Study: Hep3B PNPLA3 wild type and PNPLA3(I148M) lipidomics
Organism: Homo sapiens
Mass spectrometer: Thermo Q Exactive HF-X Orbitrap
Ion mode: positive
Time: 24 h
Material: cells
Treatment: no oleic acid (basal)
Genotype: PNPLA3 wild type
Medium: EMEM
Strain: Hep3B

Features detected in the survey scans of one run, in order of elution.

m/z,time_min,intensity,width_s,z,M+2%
906.8851,22.49,8.8e5,5,1,-
743.6775,22.49,7.7e5,96,-,-
732.5502,22.49,7.4e5,197,-,-
231.0933,22.49,5.3e5,145,-,-
710.6826,22.49,5.1e5,13,-,-
551.5033,22.50,2.8e6,5,1,-
800.7266,22.50,1.8e6,5,1,-
1855.7564,22.50,1.4e6,5,1,91
760.5837,22.50,9.8e5,183,-,-
945.3363,22.50,7.7e5,5,-,-
928.5665,22.50,7.7e5,5,-,-
1629.5438,22.50,5.5e5,5,1,-
957.8249,22.52,3.4e6,5,1,27
937.7875,22.52,7.4e5,5,-,-
826.7428,22.52,7.1e5,5,1,-
211.1329,22.55,8.1e5,189,-,-
234.0972,22.56,1.1e6,188,-,-
996.9317,22.58,1.1e6,5,1,28
946.9153,22.58,8.4e5,9,-,-
1283.0691,22.59,5.6e5,5,1,50
998.8927,22.61,5.5e5,5,1,-
1007.9008,22.63,5.9e5,11,1,-
750.7126,22.66,1.7e6,5,-,-
981.8835,22.67,1.8e6,6,1,-
1032.9521,22.67,1.1e6,6,1,28
947.9157,22.67,6.8e5,17,-,-
1042.9752,22.69,3.1e6,7,1,37
1263.1865,22.69,9.6e5,6,1,53
920.9005,22.72,5.5e6,6,1,24
647.6334,22.72,1.1e6,8,1,-
925.8561,22.72,5.7e5,5,1,-
955.8670,22.73,1.5e6,6,1,28
1006.9360,22.73,8.7e5,6,1,29
1212.9896,22.75,1.2e6,6,1,44
724.6966,22.76,6.0e6,5,1,-
1436.3123,22.76,9.9e5,5,1,91
780.7223,22.76,7.3e5,4,1,-
894.8848,22.78,3.7e6,6,1,23
621.6189,22.78,2.0e6,6,1,-
1066.9737,22.78,1.3e6,6,1,32
776.7280,22.80,9.5e5,6,1,-
1457.3739,22.80,7.8e5,6,1,94
750.7125,22.81,1.1e6,6,1,35
1021.9128,22.86,2.1e6,6,1,31
1072.9838,22.86,1.1e6,6,1,35
1037.8881,22.86,6.8e5,6,1,34
1040.9579,22.87,6.5e5,5,1,-
986.8847,22.87,5.8e5,34,-,-
802.7423,22.89,6.4e5,6,1,-
717.6737,22.90,8.6e5,8,1,-
995.8981,22.92,7.1e6,6,1,26
1046.9686,22.92,4.1e6,6,1,30
1011.8697,22.92,2.4e6,6,1,33
577.5189,22.92,1.3e6,5,1,-
1032.9871,22.92,1.0e6,7,1,38
760.6761,22.93,9.2e5,18,-,-
1671.5933,22.93,5.8e5,4,1,77
1379.3290,22.95,2.7e6,5,1,62
698.6816,22.95,7.4e5,5,1,-
934.9161,22.95,6.2e5,6,1,-
1384.2835,22.95,5.4e5,5,1,57
1645.5737,22.96,7.4e5,5,1,85
663.6396,22.96,7.3e5,145,1,-
969.8824,22.98,6.3e6,6,1,24
1020.9527,22.98,3.6e6,6,1,32
691.6605,22.98,1.7e6,7,1,-
986.8558,22.98,1.2e6,4,1,-
1006.9695,22.99,1.1e6,7,1,20
551.5037,22.99,8.6e5,7,1,-
1030.9740,23.07,9.7e5,15,1,-
978.9409,23.07,7.2e5,6,1,-
1004.9584,23.14,3.8e6,8,1,-
1331.2506,23.17,1.9e6,6,1,54
1241.0216,23.17,7.7e5,6,1,47
948.9308,23.21,9.7e5,8,1,29
778.7450,23.21,7.2e5,6,-,-
978.9427,23.24,4.5e6,7,1,26
922.9158,23.30,9.7e5,6,1,21
1044.9902,23.32,1.9e6,15,1,33
758.6777,23.33,5.4e5,134,-,-
1492.3716,23.35,2.0e6,6,1,72
779.7407,23.35,1.1e6,7,1,21
757.6843,23.35,8.4e5,6,-,-
1104.0465,23.35,7.7e5,6,1,50
1470.3934,23.35,7.2e5,6,1,59
808.7544,23.36,1.1e6,6,1,19
760.6756,23.38,8.0e5,7,-,-
1281.0527,23.39,2.7e6,7,1,46
1513.4379,23.39,7.0e5,6,1,-
778.7448,23.41,7.4e5,7,-,-
1023.9292,23.42,7.0e5,8,1,43
997.9134,23.51,1.4e6,6,1,24
1048.9845,23.51,7.8e5,6,1,28
760.6773,23.59,8.5e5,12,-,-
1435.3914,23.59,8.1e5,5,1,70
369.3516,23.61,3.4e6,8,1,-
1399.3133,23.71,9.3e5,7,1,65
1047.0048,23.90,8.3e5,15,-,-
1048.0078,23.97,5.9e5,14,-,-
1543.4853,24.02,5.2e6,5,1,71
780.7593,24.02,3.7e6,7,1,15
1548.4351,24.02,7.5e5,5,1,70
1020.9886,24.15,1.3e6,7,1,22
754.7435,24.33,1.0e6,6,1,20
760.6762,24.33,8.3e5,8,-,-
1496.4068,24.33,6.5e5,6,1,67
1491.4533,24.35,3.9e6,6,1,67
760.6896,24.50,9.8e5,122,-,-
285.1309,24.50,5.6e5,151,-,-
761.6976,24.57,5.8e5,98,-,-
271.1516,24.64,1.8e6,160,-,-
369.3515,24.80,7.0e5,10,1,-
985.8808,24.83,1.9e6,119,-,-
986.8836,24.87,5.3e5,117,-,-
217.1046,24.99,1.2e6,211,-,-
213.0871,25.02,1.2e6,4,-,-
215.1253,25.02,6.0e5,140,-,-
441.2977,25.02,5.3e5,156,-,-
226.9517,25.04,5.5e6,5,1,-
294.9391,25.04,1.4e6,5,-,-
362.9264,25.04,1.4e6,5,-,-
430.9141,25.04,1.2e6,5,-,-
242.9257,25.04,9.4e5,5,-,-
498.9015,25.04,6.5e5,6,-,-
288.9222,25.05,1.3e6,5,-,-
272.9445,25.05,8.8e5,5,1,17
220.9349,25.05,7.4e5,7,-,-
356.9094,25.05,5.8e5,5,-,-
204.9573,25.05,5.4e5,5,-,-
340.9320,25.05,5.2e5,5,1,-
230.1240,25.07,1.8e6,7,1,15
249.1549,25.07,9.6e5,7,1,15
211.0929,25.08,6.3e5,10,-,-
265.1324,25.13,5.7e5,13,-,-
732.5536,25.13,5.5e5,7,1,-
246.1014,25.15,3.2e6,12,1,-
760.5852,25.15,7.4e5,7,1,16
205.0749,25.15,6.8e5,13,1,-
227.0704,25.18,4.6e6,15,1,1
316.0017,25.18,7.6e5,14,1,-
285.2172,25.18,6.1e5,8,1,-
208.0395,25.26,2.0e6,28,1,-
760.5851,25.76,6.3e5,4,1,-
732.5537,25.76,5.3e5,4,1,-
701.6193,25.76,5.1e5,5,-,-
